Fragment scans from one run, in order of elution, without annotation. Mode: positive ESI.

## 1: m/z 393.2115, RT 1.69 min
393.2118; 100 / 327.1628; 12 / 307.1348; 11 / 295.1178; 10 / 151.0184; 8 / 84.0452; 7 / 343.9064; 7 / 276.1375; 6 / 195.0753; 6 / 201.0600; 6 / 277.0958; 6 / 199.9998; 6 / 206.1826; 5 / 230.1314; 5

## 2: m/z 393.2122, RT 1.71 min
393.2098; 100 / 149.0219; 36 / 391.1685; 14 / 347.1839; 13 / 384.0764; 12 / 365.1860; 11 / 245.0664; 11 / 217.7477; 10 / 307.1395; 9 / 225.9048; 9 / 167.1473; 9 / 271.2932; 9 / 343.0856; 9 / 180.9958; 8

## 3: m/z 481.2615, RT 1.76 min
481.2587; 100 / 337.2083; 13 / 235.0370; 12 / 407.1774; 12 / 229.9713; 11 / 157.0526; 11 / 438.2081; 10 / 183.0565; 9 / 288.0538; 9 / 135.0046; 9 / 156.0092; 9 / 279.0179; 8 / 355.1835; 8 / 365.8571; 8

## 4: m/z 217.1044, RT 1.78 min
217.1047; 100 / 144.0798; 74 / 159.0449; 21 / 118.0908; 16 / 181.0938; 13 / 215.0920; 13 / 155.0686; 12 / 146.0612; 12 / 203.0553; 11 / 137.0627; 11 / 194.9865; 10 / 198.1441; 10 / 169.9271; 9 / 123.0402; 7

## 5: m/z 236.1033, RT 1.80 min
236.1043; 100 / 218.0925; 26 / 207.0713; 16 / 216.9329; 14 / 178.9220; 13 / 134.0338; 13 / 200.0767; 12 / 161.9905; 11 / 99.9849; 10 / 162.0636; 10 / 193.9327; 9 / 141.9492; 9 / 150.0863; 9 / 150.0628; 8

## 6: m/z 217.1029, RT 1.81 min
217.1034; 100 / 144.0760; 22 / 134.9571; 13 / 207.1098; 12 / 199.0801; 11 / 130.0691; 10 / 84.9941; 9 / 95.0818; 8 / 97.0275; 8 / 134.0463; 8 / 174.9941; 8 / 118.9409; 7 / 174.9721; 7 / 159.9171; 6

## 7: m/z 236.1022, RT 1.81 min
236.1037; 100 / 218.0936; 83 / 135.0539; 19 / 187.9556; 16 / 118.0014; 15 / 99.9885; 14 / 127.9836; 14 / 201.1501; 14 / 150.0611; 12 / 158.0660; 12 / 200.0827; 12 / 229.9991; 11 / 86.0977; 11 / 223.0562; 10

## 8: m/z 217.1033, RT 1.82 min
217.1000; 100 / 126.0557; 18 / 161.0644; 17 / 143.9836; 12 / 139.0572; 11 / 143.0741; 10 / 181.9431; 9 / 195.1246; 9 / 118.9422; 8 / 144.0813; 8 / 174.1126; 8 / 151.9355; 7 / 188.9712; 7 / 104.9513; 6

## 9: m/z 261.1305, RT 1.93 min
261.1306; 100 / 118.0435; 10 / 203.0807; 10 / 237.9488; 10 / 156.0696; 10 / 215.0910; 8 / 101.0580; 8 / 231.2442; 8 / 172.9845; 7 / 190.9551; 7 / 123.1141; 7 / 251.0258; 6 / 216.1011; 6 / 192.8293; 6

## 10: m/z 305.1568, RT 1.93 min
305.1557; 100 / 303.1376; 12 / 219.1694; 9 / 211.0870; 8 / 288.9727; 7 / 172.9938; 7 / 79.0527; 6 / 248.8786; 6 / 164.0795; 6 / 166.0841; 5 / 180.8883; 5 / 203.0315; 5 / 230.0744; 5 / 167.0027; 5

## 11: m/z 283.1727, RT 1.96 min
89.0575; 100 / 133.0825; 61 / 177.1115; 32 / 181.1570; 32 / 245.2294; 25 / 153.1243; 25 / 81.0679; 25 / 143.1026; 20 / 265.2471; 20 / 97.0997; 19 / 241.0035; 19 / 135.1187; 18 / 240.0762; 18 / 115.0811; 17

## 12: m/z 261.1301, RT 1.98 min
261.1329; 100 / 100.0771; 19 / 128.0511; 15 / 196.0593; 15 / 158.0789; 14 / 232.0744; 13 / 251.1206; 13 / 220.1147; 12 / 237.9502; 12 / 134.0961; 11 / 202.9863; 11 / 259.1418; 11 / 93.0645; 10 / 203.0846; 9

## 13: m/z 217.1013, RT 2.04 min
144.0796; 100 / 217.1021; 48 / 171.1037; 13 / 115.0489; 12 / 171.1365; 12 / 101.1060; 9 / 117.0573; 8 / 183.9833; 7 / 143.0707; 7 / 101.0213; 7 / 133.9245; 7 / 128.0446; 7 / 155.9740; 7 / 130.9650; 6

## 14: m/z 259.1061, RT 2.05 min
184.0719; 100 / 202.0842; 47 / 223.0628; 13 / 196.1219; 12 / 234.9428; 12 / 203.1123; 11 / 239.0513; 11 / 223.1128; 11 / 129.1064; 10 / 239.0842; 10 / 90.0651; 10 / 205.0509; 10 / 115.0232; 10 / 143.9670; 10

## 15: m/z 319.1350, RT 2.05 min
319.1376; 100 / 252.9894; 14 / 142.0622; 14 / 299.1447; 13 / 240.1275; 10 / 227.0454; 8 / 227.1186; 8 / 91.0546; 8 / 171.0924; 8 / 181.0362; 8 / 317.1196; 8 / 82.0734; 7 / 123.1165; 7 / 243.0531; 7

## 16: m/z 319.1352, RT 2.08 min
319.1345; 100 / 317.1475; 18 / 167.9867; 13 / 171.1364; 12 / 169.0891; 11 / 210.0800; 10 / 134.0862; 9 / 176.0200; 8 / 102.0918; 8 / 203.0589; 8 / 192.0793; 7 / 278.9500; 7 / 157.0298; 7 / 282.2597; 7

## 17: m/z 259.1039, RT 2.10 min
184.0727; 100 / 202.0811; 68 / 241.0692; 16 / 171.0117; 13 / 171.1726; 11 / 85.0987; 11 / 214.9316; 11 / 196.0857; 10 / 217.0402; 10 / 234.9699; 10 / 128.0502; 10 / 232.0715; 10 / 116.9835; 9 / 190.0436; 9

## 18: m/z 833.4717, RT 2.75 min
833.4730; 100 / 133.0866; 3 / 829.5139; 2 / 830.5248; 2 / 812.4966; 2 / 89.0591; 2 / 177.1122; 2 / 831.4298; 1 / 831.5364; 1 / 813.4731; 1

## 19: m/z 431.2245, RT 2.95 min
431.2236; 100 / 133.0854; 11 / 429.2086; 10 / 415.2528; 8 / 429.2441; 7 / 177.1114; 7 / 89.0590; 7 / 156.0778; 5 / 285.1893; 5 / 102.0652; 5 / 192.0656; 5 / 118.0890; 4 / 371.2325; 4 / 413.2497; 4

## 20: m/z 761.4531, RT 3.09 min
215.1273; 100 / 89.0579; 21 / 133.0869; 17 / 303.1758; 17 / 216.1362; 12 / 347.2082; 10 / 391.2310; 9 / 759.4023; 9 / 125.0975; 9 / 259.1493; 9 / 743.4393; 8 / 285.1715; 8 / 189.1104; 8 / 179.0871; 7

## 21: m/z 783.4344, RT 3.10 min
783.4352; 100 / 781.4481; 6 / 133.0846; 4 / 780.4275; 4 / 215.1260; 4 / 780.4846; 4 / 166.0892; 3 / 89.0590; 3 / 177.1129; 3 / 317.1579; 3 / 437.2527; 3 / 781.3555; 3 / 213.0965; 3 / 219.1193; 2

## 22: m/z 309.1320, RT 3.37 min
309.1330; 100 / 249.1073; 27 / 180.1648; 14 / 107.0825; 13 / 120.0772; 13 / 195.1082; 13 / 109.0668; 11 / 207.1876; 11 / 162.0548; 10 / 146.0986; 10 / 193.1272; 10 / 291.2066; 9 / 161.1336; 9 / 261.1867; 9

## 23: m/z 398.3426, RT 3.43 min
398.3414; 100 / 337.1596; 3 / 219.1391; 3 / 143.0877; 3 / 93.0695; 2 / 145.0956; 2 / 161.1361; 2 / 389.2108; 2 / 131.0857; 2 / 79.0539; 2 / 177.1349; 2 / 126.1248; 2 / 205.9890; 2 / 383.3124; 2

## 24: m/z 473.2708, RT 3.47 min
473.2723; 100 / 471.2486; 8 / 471.3178; 7 / 452.3087; 6 / 431.7007; 6 / 454.3395; 5 / 455.3443; 4 / 175.1113; 4 / 471.3537; 4 / 81.0682; 4 / 411.3187; 4 / 229.0823; 4 / 91.0522; 3 / 99.0437; 3

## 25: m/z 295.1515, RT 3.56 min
295.1508; 100 / 235.1338; 30 / 137.0573; 25 / 175.0333; 17 / 168.1027; 15 / 109.1003; 15 / 135.1196; 15 / 236.1378; 15 / 293.1339; 14 / 168.8648; 14 / 83.0503; 13 / 231.1817; 13 / 277.1818; 13 / 79.0549; 12

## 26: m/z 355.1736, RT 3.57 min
355.1711; 100 / 249.0505; 13 / 93.0699; 13 / 295.1485; 12 / 207.0546; 10 / 107.0861; 10 / 105.0678; 10 / 353.1981; 10 / 95.0854; 8 / 79.0539; 8 / 91.0478; 7 / 321.1310; 7 / 181.1037; 7 / 268.1362; 7

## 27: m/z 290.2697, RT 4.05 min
290.2703; 100 / 242.2476; 13 / 88.0737; 10 / 106.0846; 8 / 288.2560; 6 / 116.0741; 3 / 192.1537; 2 / 230.2110; 2 / 122.0848; 2 / 151.1145; 2 / 227.1968; 2 / 288.0914; 2 / 107.0877; 2 / 183.1736; 2

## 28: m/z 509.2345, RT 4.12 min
509.2370; 100 / 329.1810; 11 / 269.2142; 10 / 507.2355; 10 / 185.1523; 9 / 389.1971; 9 / 93.0685; 8 / 449.2113; 8 / 109.0999; 8 / 105.0692; 8 / 81.0697; 8 / 133.0814; 7 / 135.1158; 7 / 507.3676; 7

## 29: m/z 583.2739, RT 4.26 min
581.2925; 100 / 583.2729; 93 / 171.1377; 16 / 521.2708; 10 / 87.0429; 9 / 523.2494; 8 / 145.1007; 5 / 201.1633; 5 / 401.2309; 4 / 131.0855; 4 / 79.0526; 4 / 133.1008; 3 / 117.0700; 3 / 461.2469; 3

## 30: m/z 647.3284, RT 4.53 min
227.1795; 100 / 287.1991; 47 / 228.1825; 18 / 95.0859; 15 / 199.1681; 12 / 171.1181; 10 / 145.0995; 10 / 157.0994; 9 / 645.4173; 9 / 288.2014; 9 / 129.0687; 8 / 347.2225; 8 / 119.0840; 8 / 133.1020; 7

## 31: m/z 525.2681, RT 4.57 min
525.2664; 100 / 523.2873; 87 / 465.2466; 21 / 199.1681; 16 / 463.2639; 9 / 89.0584; 5 / 411.1628; 5 / 203.1788; 5 / 466.2509; 4 / 405.2281; 4 / 95.0842; 4 / 343.2252; 4 / 345.2051; 3 / 93.0694; 3

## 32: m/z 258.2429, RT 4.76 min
258.2435; 100 / 230.2484; 31 / 240.2333; 11 / 212.2392; 3 / 231.2504; 2 / 241.2361; 1

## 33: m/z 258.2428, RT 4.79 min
258.2422; 100 / 230.2470; 39 / 240.2327; 16 / 231.2512; 4 / 241.2346; 1 / 212.2408; 1

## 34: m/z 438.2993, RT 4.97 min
199.1697; 100 / 438.2966; 66 / 266.2813; 57 / 284.2968; 44 / 420.2934; 16 / 200.1745; 11 / 95.0850; 8 / 268.2887; 8 / 377.2274; 7 / 81.0683; 6 / 165.0925; 6 / 364.2610; 6 / 155.0134; 6 / 98.9843; 6

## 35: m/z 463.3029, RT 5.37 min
463.3032; 100 / 227.2002; 12 / 165.0909; 7 / 166.0956; 3 / 205.1954; 2 / 337.1580; 1 / 109.0981; 1 / 461.3489; 1 / 228.1993; 1 / 156.0747; 1 / 81.0686; 1 / 91.0546; 1 / 427.3302; 1 / 377.1881; 1

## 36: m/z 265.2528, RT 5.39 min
265.2532; 100 / 247.2417; 46 / 95.0849; 23 / 83.0856; 18 / 149.1322; 16 / 109.1012; 15 / 81.0694; 15 / 97.1014; 14 / 111.1164; 10 / 107.0848; 9 / 121.1017; 9 / 93.0686; 9 / 123.1159; 6 / 79.0535; 6

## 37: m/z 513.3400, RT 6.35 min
513.3397; 100 / 510.4347; 2 / 95.0846; 2 / 511.3303; 2 / 137.1354; 2 / 238.1471; 2 / 142.0251; 2 / 91.0542; 1 / 142.9376; 1 / 85.1021; 1 / 255.2304; 1 / 510.3660; 1 / 438.2781; 1 / 333.2802; 1

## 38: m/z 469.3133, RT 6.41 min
469.3120; 100 / 467.2963; 4 / 351.2202; 2 / 161.1302; 1 / 191.1813; 1 / 287.2755; 1 / 137.1303; 1 / 227.2030; 1 / 95.0818; 1 / 81.0672; 1 / 466.3698; 1 / 289.2873; 1 / 107.0838; 1 / 352.2187; 1

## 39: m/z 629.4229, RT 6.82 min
629.4231; 100 / 283.2640; 3 / 171.1371; 1 / 627.4099; 1 / 199.1696; 1 / 200.1725; 1 / 485.3056; 1 / 457.2788; 1 / 284.2659; 1 / 626.4810; 1 / 172.1409; 1

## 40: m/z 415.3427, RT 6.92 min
309.2794; 100 / 310.2805; 20 / 273.2226; 11 / 255.2111; 10 / 83.0862; 6 / 81.0690; 5 / 161.1337; 5 / 95.0836; 5 / 395.3356; 4 / 89.0595; 4 / 151.0974; 3 / 107.0852; 3

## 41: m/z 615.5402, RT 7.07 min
615.5398; 100 / 613.5591; 9 / 311.3605; 4 / 89.0785; 2 / 283.3258; 2 / 133.1145; 2 / 359.2477; 1 / 315.3743; 1 / 312.3660; 1 / 177.1492; 1 / 284.3283; 1 / 569.5278; 1 / 285.3320; 1 / 613.0131; 1

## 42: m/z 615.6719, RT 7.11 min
615.6741; 100 / 613.6929; 33 / 525.6739; 5 / 109.1460; 3 / 135.1734; 3 / 95.1253; 3 / 212.1813; 2 / 133.1598; 2 / 612.7640; 2 / 177.1952; 2 / 128.1247; 2 / 149.1979; 2 / 613.6112; 2 / 211.1962; 2

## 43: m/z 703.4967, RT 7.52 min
703.4969; 100 / 701.4824; 19 / 312.2964; 2 / 311.2934; 2 / 227.2002; 1 / 700.5485; 1 / 199.1710; 1 / 337.3060; 1 / 557.3671; 1 / 313.3071; 1

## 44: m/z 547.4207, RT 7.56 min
227.2008; 100 / 171.1377; 83 / 228.2038; 12 / 311.2949; 8 / 172.1416; 8

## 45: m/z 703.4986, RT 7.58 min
703.4981; 100 / 701.4465; 70 / 629.4242; 11 / 312.2982; 4 / 311.2973; 4 / 630.4226; 3

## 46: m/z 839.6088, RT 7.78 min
255.2316; 100 / 171.1375; 91 / 227.2007; 43 / 199.1687; 33 / 835.5658; 14 / 256.2348; 14 / 172.1398; 10 / 836.5782; 9 / 228.2045; 4 / 200.1738; 4 / 837.5811; 4

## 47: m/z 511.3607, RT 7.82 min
511.3605; 100 / 509.3960; 2 / 492.4154; 2 / 451.4099; 2 / 89.0601; 2 / 182.0818; 2 / 142.0264; 2 / 227.2032; 1 / 493.4171; 1 / 509.4463; 1 / 508.4260; 1 / 133.0863; 1 / 452.4244; 1 / 312.2956; 1

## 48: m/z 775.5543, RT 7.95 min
775.5543; 100 / 773.5402; 13 / 339.3264; 5 / 340.3289; 5 / 341.3340; 1 / 772.6060; 1 / 771.5972; 1 / 463.2511; 1 / 89.0589; 1

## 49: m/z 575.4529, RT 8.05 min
227.2007; 100 / 199.1692; 96 / 339.3261; 13 / 228.2035; 11 / 200.1728; 9 / 255.2309; 7 / 171.1386; 6

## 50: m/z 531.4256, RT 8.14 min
227.2005; 100 / 199.1694; 96 / 255.2319; 44 / 171.1373; 43 / 228.2041; 13 / 200.1723; 10 / 256.2346; 7 / 386.3797; 6 / 172.1404; 4 / 85.0995; 3

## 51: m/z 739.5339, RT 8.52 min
739.5341; 100 / 227.2010; 19 / 171.1369; 5 / 228.2041; 4 / 736.5899; 4 / 283.2653; 3 / 367.3584; 2 / 309.2782; 2 / 737.6003; 2 / 311.2948; 1 / 199.1690; 1 / 595.4208; 1 / 310.2832; 1 / 172.1408; 1

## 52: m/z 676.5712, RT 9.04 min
227.1994; 100 / 255.2322; 83 / 676.5757; 42 / 256.2336; 14 / 228.2042; 8 / 199.1696; 8 / 171.1382; 7 / 311.2957; 7 / 283.2659; 6 / 537.4907; 5 / 309.2782; 5 / 95.0844; 3

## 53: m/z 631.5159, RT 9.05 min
255.2320; 100 / 227.2002; 94 / 311.2938; 29 / 171.1384; 28 / 199.1692; 23 / 283.2631; 19 / 256.2370; 17 / 228.2049; 12 / 312.3002; 8 / 284.2647; 3

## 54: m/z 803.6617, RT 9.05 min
283.2638; 100 / 284.2666; 20 / 799.5906; 15 / 255.2318; 14 / 311.2954; 13 / 800.5933; 11 / 801.5975; 4

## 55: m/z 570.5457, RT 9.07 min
552.5368; 100 / 570.5482; 74 / 284.2942; 51 / 266.2859; 25 / 553.5388; 25 / 534.5193; 15 / 302.3083; 11 / 268.2607; 10 / 535.5318; 9 / 567.4695; 9 / 554.5452; 8 / 109.1004; 8 / 283.2874; 7 / 95.0864; 6

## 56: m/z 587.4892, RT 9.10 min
227.2009; 100 / 255.2320; 98 / 256.2368; 19 / 228.2037; 17 / 283.2634; 11 / 199.1688; 8

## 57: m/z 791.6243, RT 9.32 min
227.2000; 100 / 283.2626; 86 / 255.2317; 39 / 311.2946; 23 / 199.1680; 17 / 228.2043; 15 / 284.2662; 13 / 256.2343; 8 / 312.3002; 5

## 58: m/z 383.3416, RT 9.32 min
383.3430; 100 / 187.1229; 40 / 173.1088; 18 / 186.1136; 10 / 172.1002; 8 / 188.1221; 7 / 174.1116; 6 / 369.3183; 4 / 200.1299; 4 / 368.3235; 3 / 273.2538; 3 / 213.1344; 3 / 214.1484; 3 / 130.0663; 3

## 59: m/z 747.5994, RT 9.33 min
227.2008; 100 / 283.2636; 94 / 255.2321; 91 / 284.2676; 17 / 256.2362; 14 / 228.2045; 13

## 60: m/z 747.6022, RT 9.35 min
227.2019; 100 / 283.2645; 99 / 255.2328; 61 / 284.2684; 18 / 228.2051; 13 / 256.2373; 11

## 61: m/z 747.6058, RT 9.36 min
227.2030; 100 / 283.2663; 89 / 255.2346; 37 / 284.2694; 17 / 228.2062; 17 / 311.2976; 12 / 199.1717; 10 / 256.2393; 6

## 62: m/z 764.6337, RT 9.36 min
227.2029; 100 / 283.2669; 83 / 764.6319; 63 / 255.2341; 40 / 311.2991; 21 / 284.2685; 13 / 199.1685; 13 / 228.2052; 12 / 256.2377; 12 / 312.3028; 5

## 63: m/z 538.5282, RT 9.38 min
264.2728; 100 / 520.5148; 34 / 265.2763; 21 / 282.2829; 17 / 521.5206; 11 / 252.2739; 9 / 502.5052; 7 / 490.5026; 7 / 253.2800; 3

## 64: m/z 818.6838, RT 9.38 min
818.6815; 100 / 814.6240; 61 / 815.6251; 60 / 227.2041; 37 / 309.2802; 35 / 816.6325; 14 / 310.2829; 11 / 228.2111; 7 / 145.1009; 3 / 815.4228; 3 / 107.0870; 3 / 171.1372; 2 / 195.1364; 2 / 812.6423; 2

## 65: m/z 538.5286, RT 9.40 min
264.2729; 100 / 520.5198; 46 / 265.2761; 20 / 282.2859; 17 / 522.5427; 10 / 252.2772; 9 / 502.5110; 8 / 211.2106; 6 / 82.0651; 6 / 536.4518; 5 / 145.1096; 5 / 283.2889; 5 / 521.5243; 4 / 147.0885; 4

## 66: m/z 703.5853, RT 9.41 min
227.2046; 100 / 283.2679; 81 / 255.2365; 64 / 228.2096; 22 / 284.2731; 22 / 256.2419; 14 / 85.1029; 4 / 255.1454; 4 / 183.1773; 3

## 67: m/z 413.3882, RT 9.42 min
413.3876; 100 / 109.0673; 34 / 97.0666; 32 / 123.0838; 10 / 95.0870; 6 / 395.3764; 5 / 81.0702; 4 / 149.1361; 3 / 123.1156; 3 / 147.1195; 3 / 145.1025; 2 / 396.3882; 2 / 83.0507; 2 / 98.0693; 2

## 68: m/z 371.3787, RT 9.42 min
371.3792; 100 / 149.1377; 61 / 81.0712; 42 / 137.1361; 35 / 205.2018; 33 / 95.0867; 32 / 151.1531; 30 / 109.1035; 30 / 111.1181; 27 / 207.2198; 27 / 163.1521; 27 / 261.2640; 25 / 135.1202; 25 / 177.1682; 25

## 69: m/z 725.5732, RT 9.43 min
725.5780; 100 / 227.2101; 12 / 87.0457; 4 / 309.2816; 4 / 241.2053; 3 / 81.0707; 2 / 175.1535; 2 / 422.2922; 2 / 199.1548; 2 / 722.6628; 2 / 123.1156; 2 / 608.3875; 2 / 722.5692; 2 / 444.2227; 2

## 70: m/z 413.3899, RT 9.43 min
413.3903; 100 / 109.0670; 32 / 97.0668; 28 / 123.0822; 14 / 81.0708; 8 / 395.3744; 7 / 95.0867; 6 / 107.0875; 5 / 135.1220; 5 / 203.1481; 5 / 83.0520; 4 / 159.1185; 3 / 97.1015; 3 / 85.1027; 3

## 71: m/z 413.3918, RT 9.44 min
413.3919; 100 / 109.0683; 56 / 97.0668; 30 / 395.3771; 13 / 123.0823; 9 / 159.1221; 9 / 77.0408; 8 / 175.1535; 7 / 81.0701; 7 / 165.1697; 7 / 107.0898; 6 / 93.0719; 6 / 185.1424; 6 / 135.1209; 6

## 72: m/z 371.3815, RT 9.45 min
371.3822; 100 / 95.0879; 92 / 149.1370; 82 / 151.1540; 54 / 123.1223; 42 / 135.1211; 40 / 137.1373; 34 / 177.1710; 34 / 163.1538; 32 / 275.2780; 31 / 203.1856; 28 / 83.0870; 26 / 81.0723; 24 / 179.1861; 24

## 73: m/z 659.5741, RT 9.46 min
283.2745; 100 / 227.2107; 85 / 255.2425; 68 / 284.2767; 17 / 256.2461; 14 / 228.2126; 11

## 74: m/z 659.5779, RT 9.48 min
283.2770; 100 / 227.2108; 96 / 255.2433; 51 / 284.2805; 13 / 228.2137; 11 / 256.2481; 10 / 311.3069; 4

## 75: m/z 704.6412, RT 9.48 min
704.6373; 100 / 227.2106; 92 / 255.2433; 47 / 283.2762; 47 / 284.2808; 15 / 309.2952; 12 / 310.2967; 9 / 311.3104; 8 / 407.2957; 7 / 256.2426; 7 / 409.3139; 7 / 157.1318; 7 / 108.0888; 7 / 123.1186; 6

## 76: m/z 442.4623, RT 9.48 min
442.4615; 100 / 440.4341; 20 / 135.1193; 7 / 424.4100; 6 / 423.4292; 5 / 439.4325; 5 / 121.1052; 4 / 177.1702; 4 / 102.0956; 4 / 217.1985; 3 / 219.2154; 3 / 85.1035; 3 / 149.1433; 3 / 163.1530; 3

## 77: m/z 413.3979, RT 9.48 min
413.3977; 100 / 97.0686; 45 / 109.0695; 38 / 395.3871; 26 / 123.0835; 14 / 145.1092; 9 / 121.1058; 8 / 396.3927; 7 / 79.0579; 7 / 173.1397; 7 / 201.1733; 6 / 98.0705; 5 / 95.0885; 5 / 123.1204; 5

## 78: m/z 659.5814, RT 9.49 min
227.2128; 100 / 283.2793; 87 / 255.2473; 54 / 284.2847; 20 / 256.2485; 9 / 656.5871; 9 / 228.2191; 7 / 311.3075; 7 / 199.1789; 6 / 355.2819; 5 / 657.4052; 5 / 312.3092; 4 / 125.0998; 3 / 271.2426; 3

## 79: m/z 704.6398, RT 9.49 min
227.2130; 100 / 704.6350; 62 / 309.2934; 50 / 255.2463; 38 / 228.2141; 26 / 283.2841; 21 / 311.3050; 17 / 702.6229; 15 / 286.2849; 14 / 284.2773; 13 / 175.1397; 12 / 670.6366; 12 / 702.4680; 12 / 622.8510; 10

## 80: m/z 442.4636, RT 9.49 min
442.4662; 100 / 439.4333; 27 / 440.4370; 21 / 109.1109; 13 / 86.1080; 8 / 177.1184; 8 / 175.1583; 7 / 181.1057; 7 / 310.2608; 6 / 81.0752; 6 / 137.1366; 6 / 203.1388; 6 / 440.2964; 5 / 313.2744; 5

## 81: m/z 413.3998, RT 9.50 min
413.3955; 100 / 109.0700; 32 / 97.0693; 18 / 110.0743; 9 / 123.0868; 9 / 83.0516; 7 / 133.1072; 7 / 81.0732; 6 / 109.1099; 6 / 161.1037; 4 / 173.1452; 4 / 241.2137; 4 / 255.2187; 4 / 395.3827; 4

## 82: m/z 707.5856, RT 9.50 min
707.5848; 100 / 227.2158; 4 / 704.5415; 3 / 704.6384; 3 / 283.2750; 2 / 284.2842; 1 / 689.7409; 1 / 307.2692; 1 / 151.1220; 1 / 439.8693; 1 / 429.0244; 1 / 404.3362; 1 / 112.1240; 1 / 165.0477; 1

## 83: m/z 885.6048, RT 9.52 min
885.6049; 100 / 547.2670; 89 / 607.2932; 69 / 447.2456; 34 / 608.2958; 33 / 548.2636; 25 / 606.2806; 20 / 579.3003; 20 / 503.2785; 18 / 519.2637; 15 / 609.3071; 13 / 473.2225; 12 / 474.2325; 12 / 520.2740; 10

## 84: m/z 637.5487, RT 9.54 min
637.5458; 100 / 311.3190; 4 / 83.0929; 3 / 634.5978; 3 / 255.2570; 2 / 312.3240; 2 / 250.2693; 2 / 243.2258; 2 / 141.0880; 2 / 619.6390; 2 / 356.9919; 1 / 358.3004; 1 / 516.4925; 1 / 481.3144; 1

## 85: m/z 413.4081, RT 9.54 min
413.4061; 100 / 109.0713; 47 / 97.0716; 23 / 175.1269; 20 / 123.1243; 15 / 109.1093; 14 / 277.3003; 14 / 123.0874; 13 / 371.2531; 13 / 95.0924; 13 / 203.1930; 13 / 143.0970; 12 / 161.1414; 12 / 396.3949; 12

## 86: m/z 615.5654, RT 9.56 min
227.2191; 100 / 283.2839; 95 / 255.2515; 67 / 284.2893; 19 / 311.3189; 9 / 613.3864; 8 / 228.2216; 7 / 199.1822; 6 / 256.2534; 5 / 190.9623; 5 / 97.0724; 4 / 359.3674; 4 / 141.0745; 4 / 226.2320; 4

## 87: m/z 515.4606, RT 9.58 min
143.0288; 100 / 161.0402; 12 / 329.2460; 11 / 89.0123; 9 / 145.0257; 5 / 115.0393; 3

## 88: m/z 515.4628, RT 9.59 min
143.0289; 100 / 89.0126; 19 / 161.0412; 15 / 329.2431; 9 / 115.0314; 8 / 144.0328; 6

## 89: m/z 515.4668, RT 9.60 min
143.0308; 100 / 89.0134; 25 / 329.2490; 23 / 161.0432; 8 / 144.0313; 8 / 179.0621; 8 / 115.0299; 7

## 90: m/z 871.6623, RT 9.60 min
593.3303; 100 / 871.6637; 97 / 533.3060; 58 / 592.3309; 42 / 534.3140; 35 / 594.3384; 34 / 461.2758; 31 / 505.2749; 28 / 460.2718; 27 / 431.2308; 19 / 446.2569; 16 / 595.3452; 16 / 459.2631; 16 / 445.2464; 14

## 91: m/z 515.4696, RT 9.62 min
143.0300; 100 / 144.0331; 19 / 161.0430; 17 / 89.0136; 13 / 179.0562; 13 / 512.4813; 11 / 329.2470; 10 / 512.5480; 7 / 513.5669; 6 / 311.3250; 6 / 110.1146; 5 / 87.0356; 5 / 177.1329; 5 / 133.0477; 5

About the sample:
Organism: Homo sapiens
Acquired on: maXis
Study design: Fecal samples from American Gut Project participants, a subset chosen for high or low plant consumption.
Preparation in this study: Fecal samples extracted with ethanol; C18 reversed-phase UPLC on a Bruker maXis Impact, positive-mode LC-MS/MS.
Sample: extract: ethanol; method: C18 RP-UPLC, Bruker maXis Impact, positive mode; material: feces
Dataset: AGP high/low plant consumption subset
Accession: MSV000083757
